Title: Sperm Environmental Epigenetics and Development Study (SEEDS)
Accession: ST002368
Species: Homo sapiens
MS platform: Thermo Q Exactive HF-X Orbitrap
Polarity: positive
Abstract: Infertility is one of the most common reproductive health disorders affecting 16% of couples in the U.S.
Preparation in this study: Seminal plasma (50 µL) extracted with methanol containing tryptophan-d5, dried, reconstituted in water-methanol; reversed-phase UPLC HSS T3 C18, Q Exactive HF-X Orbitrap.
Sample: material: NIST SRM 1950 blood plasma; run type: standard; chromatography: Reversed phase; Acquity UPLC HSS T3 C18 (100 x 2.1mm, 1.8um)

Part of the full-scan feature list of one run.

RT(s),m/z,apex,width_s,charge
1026,160.133,5.5e5,88,-
1026,199.181,5.3e5,205,-
1026,163.013,4.0e5,7,-
1027,261.131,2.4e6,83,-
1027,501.392,5.9e5,10,-
1029,695.574,5.2e6,22,1
1029,193.084,1.5e6,95,-
1029,168.977,6.7e5,25,-
1029,164.981,4.9e5,22,-
1030,157.047,1.2e6,72,-
1030,167.068,9.2e5,89,-
1030,237.110,7.2e5,88,-
1030,181.038,6.0e5,54,-
1030,129.091,5.4e5,130,-
1030,218.108,4.9e5,13,-
1032,145.134,1.7e6,66,-
1032,183.063,1.2e6,86,-
1032,184.074,1.1e6,9,-
1032,197.115,1.0e6,72,-
1032,267.033,4.6e5,27,-
1032,141.031,3.7e5,17,-
1033,110.097,6.4e5,95,-
1033,127.074,4.0e5,14,-
1035,149.023,5.7e6,14,1
1035,163.039,4.1e6,14,-
1035,859.607,2.2e6,9,1
1035,166.981,1.6e6,30,-
1035,185.042,1.4e6,89,-
1035,522.238,1.0e6,6,-
1035,110.322,9.2e5,9,-
1035,521.241,9.0e5,9,-
1035,464.374,8.0e5,6,-
1035,573.450,6.8e5,11,-
1035,457.271,6.3e5,8,-
1035,519.241,6.1e5,6,-
1035,110.324,5.5e5,6,-
1035,86.060,5.2e5,72,-
1035,146.118,5.0e5,52,-
1037,239.162,5.0e6,69,-
1037,181.050,3.8e6,14,-
1037,176.923,1.3e6,49,-
1037,167.979,1.0e6,31,-
1037,251.042,5.5e5,101,-
1037,351.983,5.1e5,22,-
1037,186.118,4.3e5,36,-
1038,74.068,4.6e5,63,-
1040,599.465,1.3e6,17,1
1040,433.331,9.4e5,6,-
1040,127.075,4.2e5,28,-
1041,455.313,7.2e6,10,1
1041,568.428,2.0e6,6,-
1041,166.981,1.9e6,30,-
1041,169.084,1.3e6,78,-
1041,174.082,7.2e5,79,-
1041,150.113,5.0e5,55,-
1041,224.988,4.3e5,16,-
1041,165.006,4.3e5,13,-
1043,141.050,4.5e6,119,-
1043,129.052,4.1e6,68,-
1043,113.107,1.6e6,66,-
1043,199.094,1.5e6,86,-
1043,115.037,4.7e5,25,-
1043,79.021,4.2e5,24,-
1043,135.032,4.1e5,17,-
1043,216.923,3.7e5,19,-
1043,155.105,3.3e5,14,-
1045,167.988,6.0e6,14,-
1045,592.471,3.5e6,5,-
1045,569.454,2.1e6,6,-
1045,183.099,1.6e6,57,-
1045,167.979,1.2e6,40,-
1045,193.001,4.7e5,25,-
1045,97.004,4.2e5,14,-
1045,192.975,4.0e5,19,-
1046,120.995,4.8e5,17,-
1046,158.975,4.4e5,17,-
1048,118.125,8.0e5,35,-
1048,131.996,4.0e5,19,-
1048,203.944,4.0e5,22,-
1049,171.063,1.3e6,78,-
1049,101.003,6.2e5,87,-
1049,161.024,4.7e5,17,-
1049,167.107,4.6e5,9,-
1049,203.053,4.5e5,39,-
1049,229.105,4.3e5,40,-
1049,99.042,4.2e5,44,-
1049,87.100,3.9e5,11,-
1051,167.988,6.1e6,6,-
1051,129.102,4.9e5,16,-
1051,241.141,3.9e5,16,-
1051,198.973,3.9e5,16,-
1052,378.243,6.8e6,5,-
1052,219.016,9.4e5,68,-
1052,103.095,5.6e5,75,-
1054,166.988,1.9e6,25,-
1054,268.994,1.3e6,51,-
1054,158.097,4.4e5,35,-
1055,140.068,1.7e6,59,-
1055,357.147,8.7e5,21,-
1055,168.976,7.5e5,63,-
1055,239.125,7.3e5,88,-
1055,275.999,4.8e5,60,-
1055,162.060,3.8e5,13,-
1057,173.079,9.0e6,69,-
1057,581.455,1.8e6,11,1
1057,201.110,1.4e6,68,-
1057,160.949,1.0e6,78,-
1057,209.115,7.7e5,108,-
1057,174.128,6.7e5,78,-
1057,211.130,6.0e5,65,-
1057,305.978,4.4e5,19,-
1057,135.102,4.1e5,17,-
1057,103.930,3.9e5,16,-
1059,96.042,5.8e6,69,-
1059,150.970,1.1e6,38,-
1059,136.073,1.0e6,83,-
1059,165.089,9.3e5,82,-
1059,253.141,8.4e5,83,-
1059,645.559,6.8e5,40,-
1059,166.972,6.8e5,20,-
1059,368.352,6.3e5,56,-
1059,166.999,6.2e5,22,-
1059,159.063,3.9e5,11,-
1059,245.078,3.8e5,17,-
1059,232.154,3.8e5,24,-
1060,217.105,5.2e6,69,1
1060,727.576,4.7e6,5,-
1060,215.125,2.3e6,69,-
1060,342.337,1.9e6,54,-
1060,122.058,1.5e6,82,-
1060,281.048,1.4e6,79,-
1060,124.073,1.4e6,59,-
1060,804.555,1.3e6,6,-
1060,370.368,1.1e6,62,-
1060,366.337,9.8e5,53,-
1060,193.131,9.5e5,92,-
1060,110.058,7.1e5,68,-
1060,179.068,6.1e5,108,-
1060,252.931,4.4e5,11,-
1062,185.115,4.2e6,69,-
1062,447.345,3.5e6,13,1
1062,754.539,3.2e6,5,-
1062,153.052,9.7e5,76,-
1062,226.951,7.8e5,47,-
1062,199.058,7.6e5,105,-
1062,215.089,6.2e5,65,-
1062,197.983,6.1e5,35,-
1062,89.951,5.4e5,106,-
1062,356.207,4.9e5,33,-
1062,227.089,4.6e5,10,-
1062,104.071,4.5e5,50,-
1062,102.933,4.3e5,44,-
1062,151.988,4.3e5,20,-
1062,144.959,4.2e5,17,-
1062,320.956,3.9e5,17,-
1062,323.952,3.9e5,19,-
1062,151.073,3.8e5,13,-
1063,730.539,9.0e6,6,1
1063,166.981,1.8e6,13,-
1063,155.068,1.1e6,76,-
1063,181.050,7.7e5,19,-
1063,202.946,4.8e5,36,-
1063,129.102,4.2e5,13,-
1063,125.096,4.1e5,25,-
1063,119.120,3.8e5,17,-
1065,156.956,5.9e6,68,-
1065,158.964,3.2e6,47,-
1065,197.079,1.3e6,90,-
1065,853.727,1.1e6,22,-
1065,154.084,9.1e5,100,-
1065,229.141,7.1e5,121,-
1065,133.003,6.7e5,76,-
1065,215.053,6.5e5,83,-
1065,170.096,5.8e5,97,-
1065,217.180,5.6e5,39,-
1065,190.980,5.5e5,99,-
1065,85.065,5.3e5,95,-
1065,163.951,5.0e5,74,-
1065,224.045,3.9e5,11,-
1065,229.068,3.6e5,17,-
1065,88.968,3.4e5,8,-
1067,171.099,4.3e6,59,-
1067,485.361,4.0e6,6,-
1067,289.293,3.6e6,95,-
1067,90.977,3.4e6,60,-
1067,153.089,2.6e6,59,-
1067,158.952,2.1e6,68,-
1067,141.052,2.0e6,76,-
1067,158.953,1.5e6,68,-
1067,879.743,1.2e6,10,-
1067,880.746,1.1e6,19,-
1067,143.068,1.0e6,79,-
1067,240.165,6.4e5,89,-
1067,112.112,6.0e5,88,-
1067,135.962,5.4e5,44,-
1067,125.058,5.4e5,43,-
1067,179.104,5.4e5,83,-
1067,371.989,4.0e5,27,-
1068,150.970,1.0e6,16,-
1068,124.930,6.3e5,57,-
1070,778.537,5.3e6,9,1
1070,164.982,6.0e5,27,-
1070,103.930,3.6e5,12,-
1071,184.073,7.5e6,8,-
1071,380.750,6.7e6,6,2
1073,380.251,7.1e6,5,1
1073,396.264,7.1e6,5,2
1073,780.555,5.3e6,12,1
1073,379.251,4.8e6,6,-
1073,802.537,2.3e6,14,1
1073,76.047,4.4e5,17,-
1074,405.740,4.3e5,9,-
1076,806.570,8.3e6,6,-
1076,188.982,2.4e6,19,-
1076,167.120,5.3e5,11,-
1077,208.011,4.8e6,19,-
1077,420.247,3.9e6,5,-
1077,419.748,2.9e6,5,-
1077,502.329,2.7e6,6,-
1077,337.167,2.4e6,6,-
1077,167.979,1.3e6,51,-
1077,236.968,9.4e5,16,-
1077,168.977,8.4e5,28,-
1077,134.115,5.6e5,71,-
1077,249.185,5.3e5,12,-
1077,223.064,4.7e5,23,-
1077,141.031,4.6e5,53,-
1077,203.993,4.0e5,19,-
1077,162.128,4.0e5,36,-
1077,213.073,3.5e5,11,-
1079,425.215,4.7e5,6,-
1079,131.996,4.7e5,31,-
1079,292.958,4.4e5,14,-
1079,336.968,4.3e5,30,-
1079,81.053,3.9e5,19,-
1079,158.974,3.5e5,11,-
1081,226.951,4.4e5,11,-
1082,249.110,6.9e5,12,-
1082,177.993,5.3e5,66,-
1082,211.130,4.6e5,12,-
1082,192.975,4.5e5,8,-
1082,158.097,4.1e5,28,-
1082,129.102,3.7e5,19,-
1084,150.970,1.2e6,9,-
1084,120.977,9.5e5,19,-
1084,161.994,5.4e5,75,-
1084,197.983,5.3e5,11,-
1084,165.006,4.8e5,30,-
1084,213.146,4.3e5,9,-
1084,120.995,4.2e5,26,-
1084,179.029,3.2e5,14,-
1085,167.988,7.6e6,28,-
1085,431.748,2.6e6,8,-
1085,88.039,5.1e5,72,-
1085,125.096,4.1e5,14,-
1087,717.591,3.3e6,6,-
1087,152.008,5.8e5,39,-
1087,186.030,5.6e5,61,-
1087,245.099,5.1e5,12,-
1088,420.247,9.8e6,8,-
1088,419.748,8.1e6,8,-
1088,361.167,4.7e6,5,-
1088,811.532,3.0e6,8,-
1091,407.748,1.1e7,6,-
1091,478.329,8.6e6,9,1
1091,337.167,6.7e6,5,1
1091,84.284,5.7e6,5,-
1091,406.748,5.2e6,8,2
1091,338.165,2.2e6,5,-
1091,335.167,1.0e6,9,-
1091,770.568,7.7e5,11,-
1094,352.010,5.4e5,59,-
1094,110.058,4.2e5,12,-
1096,830.568,9.6e6,6,1
1096,266.998,3.3e6,16,-
1096,433.255,3.0e6,5,2
1096,432.756,1.9e6,5,-
1096,190.978,7.1e5,16,-
1096,371.989,5.7e5,15,-
1096,323.951,5.4e5,25,-
1096,305.978,5.3e5,29,-
1096,225.035,5.3e5,33,-
1096,99.042,4.5e5,11,-
1096,127.075,4.4e5,36,-
1096,154.123,4.3e5,11,-
1096,135.102,3.7e5,14,-
1098,249.110,5.1e5,20,-
1098,322.989,4.0e5,11,-
1098,158.975,3.9e5,11,-
1098,76.047,3.7e5,17,-
1099,504.345,3.4e6,8,-
1099,502.329,4.3e5,11,-
1099,174.082,4.2e5,11,-
1101,419.756,1.8e6,9,-
1101,87.174,1.5e6,8,-
1101,812.544,1.3e6,9,2
1101,807.070,1.0e6,8,-
1101,87.286,7.6e5,6,-
1101,87.175,6.0e5,6,-
1101,209.009,5.1e5,33,-
1101,195.016,4.0e5,22,-
1101,330.009,3.6e5,17,-
1102,167.988,7.3e6,12,-
1102,421.255,4.8e6,11,2
1102,420.756,4.7e6,9,-
1102,325.984,4.7e5,52,-
1104,363.183,2.3e6,6,-
1104,166.981,2.1e6,25,-
1104,214.013,6.2e5,14,-
1104,166.971,6.2e5,43,-
1105,219.174,4.0e5,12,-
1107,161.133,9.4e6,4,-
1107,788.557,9.3e6,6,1
1107,753.589,8.2e6,6,1
1107,780.552,6.4e6,4,1
1107,135.117,5.3e6,4,-
1107,796.587,4.5e6,4,1
1107,818.568,4.4e6,7,1
1107,184.073,4.3e6,7,-
1107,830.568,3.9e6,7,1
1107,95.086,2.6e6,7,-
1107,834.603,2.1e6,6,-
1107,804.553,1.7e6,6,-
1107,89.616,9.3e5,11,-
1107,97.065,4.2e5,18,-
1108,879.742,8.3e6,6,1
1108,814.573,6.3e6,7,1
1108,91.054,3.0e6,6,-
1108,441.298,1.4e6,10,-
1108,223.064,4.5e5,23,-
1110,792.592,5.6e6,12,1
1110,413.266,9.1e5,31,-
1111,790.573,8.3e6,6,-
1111,412.759,3.4e6,6,-
1111,120.978,2.4e6,9,-
1111,424.759,9.5e5,7,-
1111,413.756,8.8e5,7,-
1111,257.480,5.7e5,15,-
1111,249.185,5.3e5,9,-
1111,217.180,5.2e5,15,-
1113,757.622,2.8e6,6,-
1113,155.007,4.5e5,18,-
1114,750.544,1.6e6,15,1
1116,478.329,8.9e6,6,1
1116,409.255,7.2e6,6,2
1116,371.209,3.9e6,6,-
1116,407.756,3.7e6,6,2
1116,408.756,2.8e6,6,-
1116,339.183,2.7e6,6,-
1116,744.591,2.6e6,6,-
1116,84.507,2.4e6,6,-
1119,87.082,6.0e5,17,-
1119,79.021,5.2e5,20,-
1119,140.951,4.4e5,16,-
1119,166.945,4.0e5,16,-
1119,122.957,3.6e5,14,-
1120,167.988,8.5e6,20,-
1120,816.589,5.1e6,6,-
1120,425.766,2.6e6,6,-
1120,426.266,2.4e6,6,-
1120,192.975,5.1e5,14,-
1120,240.165,4.6e5,31,-
1120,215.089,4.3e5,12,-
1120,195.983,3.6e5,22,-
1122,770.607,2.6e6,6,-
1122,441.298,7.4e5,6,-
1122,215.053,6.8e5,14,-
1122,164.990,5.0e5,17,-
1122,238.025,5.0e5,20,-
1122,158.974,4.9e5,22,-
1122,179.029,4.6e5,16,-
1122,345.983,4.2e5,9,-
1122,393.209,4.2e5,16,-
1124,504.345,1.7e6,9,-
1124,223.027,4.2e5,9,-
1125,433.764,5.9e6,6,-
1125,203.993,5.0e5,19,-
1128,421.764,9.7e6,6,1
1128,422.264,8.6e6,6,2
1128,337.167,6.2e6,6,-
1128,506.361,6.0e6,9,1
1128,420.764,4.0e6,6,2
1128,339.163,2.6e6,5,-
1128,87.398,2.6e6,6,-
1128,404.789,1.3e6,8,-
1131,257.480,8.1e5,35,-
1133,836.618,4.7e6,6,-
1133,809.654,1.9e6,8,-
1133,154.123,4.1e5,19,-
1134,167.988,1.0e7,17,-
1134,687.497,7.1e6,6,-
1134,720.591,3.2e6,5,-
1134,166.988,2.1e6,13,-
1134,176.983,7.4e5,68,-
1134,209.010,5.9e5,27,-
1134,107.962,5.1e5,60,-
1134,252.012,4.3e5,11,-
1136,744.591,3.3e6,6,1
1136,166.981,2.8e6,34,-
1136,774.602,2.7e6,6,-
